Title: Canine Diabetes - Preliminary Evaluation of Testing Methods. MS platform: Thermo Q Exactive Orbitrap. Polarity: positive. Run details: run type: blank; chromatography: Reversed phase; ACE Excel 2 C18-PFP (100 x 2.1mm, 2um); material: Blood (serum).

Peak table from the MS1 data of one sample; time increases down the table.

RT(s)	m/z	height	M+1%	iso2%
1018	125.1072	1.2e5	-	-
1018	699.5976	9.6e4	-	-
1018	81.0447	3.5e5	-	-
1018	119.0602	2.2e5	-	-
1018	147.0913	1.2e5	-	-
1018	160.0866	9.3e4	-	-
1018	91.0083	2.8e5	-	-
1018	212.1179	9.9e4	-	-
1018	110.9886	2.8e5	-	-
1018	106.0455	1.6e5	-	-
1018	131.4933	1.0e5	-	-
1018	111.9856	1.0e5	-	-
1019	270.3148	2.3e5	25	-
1019	125.0820	6.0e5	-	-
1019	122.0963	2.8e5	-	-
1019	227.0155	1.8e5	-	-
1019	139.0975	1.5e5	-	-
1019	162.1022	1.4e5	-	-
1019	176.1179	9.5e4	-	-
1019	780.5497	3.7e5	53	-
1019	353.2181	1.2e5	-	-
1019	92.0063	1.1e5	-	-
1019	110.8969	1.3e5	-	-
1019	114.5183	9.1e4	-	-
1019	806.5656	2.4e5	58	-
1019	772.5810	1.4e5	-	-
1019	769.5937	1.3e5	-	-
1019	83.0808	8.8e4	-	-
1020	111.0522	2.4e5	-	-
1020	111.1418	1.5e5	-	-
1020	797.5868	8.8e4	-	-
1021	100.0585	4.6e5	-	-
1021	138.1023	3.7e5	-	-
1021	154.0974	3.4e5	-	-
1021	175.0980	2.2e5	-	-
1021	169.0842	1.9e5	-	-
1021	127.0863	1.4e5	-	-
1021	150.1024	1.4e5	-	-
1021	86.0600	1.2e5	-	-
1021	83.0402	1.0e5	-	-
1021	76.0393	9.4e4	-	-
1021	160.0741	4.4e5	-	-
1021	119.0815	2.0e5	-	-
1021	115.0748	8.8e4	-	-
1021	72.0444	5.3e5	-	-
1021	147.0664	2.2e5	-	-
1021	112.0868	1.3e5	-	-
1021	110.0836	9.0e4	-	-
1021	200.0925	3.4e5	-	-
1021	178.0845	2.8e5	-	-
1021	181.1078	2.8e5	-	-
1021	165.0771	2.3e5	-	-
1021	177.0769	2.1e5	-	-
1021	188.0929	1.3e5	-	-
1021	164.0814	9.4e4	-	-
1022	191.0921	2.8e5	-	-
1022	162.0902	2.6e5	-	-
1022	233.1262	1.1e5	-	-
1022	108.0398	9.1e4	-	-
1022	108.0558	6.7e5	-	-
1022	150.0899	2.0e5	-	-
1022	97.0634	1.4e5	-	-
1022	121.0754	1.1e5	-	-
1022	83.0405	9.9e4	-	-
1022	136.0503	4.2e5	-	-
1022	189.1133	3.8e5	-	-
1022	159.0662	2.8e5	-	-
1022	135.0663	2.2e5	-	-
1022	100.0522	1.8e5	-	-
1022	72.0682	1.4e5	-	-
1022	94.0398	1.1e5	-	-
1022	146.0711	1.1e5	-	-
1022	165.0893	7.0e5	-	-
1022	80.0495	2.0e5	-	-
1022	173.0818	1.9e5	-	-
1022	136.0615	9.1e4	-	-
1023	79.0416	2.0e5	-	-
1023	140.0578	6.0e5	-	-
1023	194.1158	4.8e5	4	-
1023	115.0499	3.2e5	-	-
1023	150.0660	3.2e5	-	-
1023	109.0396	2.8e5	-	-
1023	141.0657	2.8e5	-	-
1023	161.0940	1.9e5	-	-
1023	129.0653	1.9e5	-	-
1023	109.0632	4.7e5	-	-
1023	164.1058	1.2e5	-	-
1023	230.1351	1.0e5	-	-
1023	85.0759	1.0e5	-	-
1023	166.0852	2.4e5	-	-
1023	122.0836	9.4e4	-	-
1023	175.0862	1.1e5	-	-
1023	207.1191	9.4e4	-	-
1024	248.1133	1.3e5	-	-
1024	127.0631	9.6e4	-	-
1024	188.1051	6.2e5	-	-
1024	215.1160	4.4e5	18	-
1024	180.0890	2.5e5	-	-
1024	82.0417	1.9e5	-	-
1024	122.0472	1.8e5	-	-
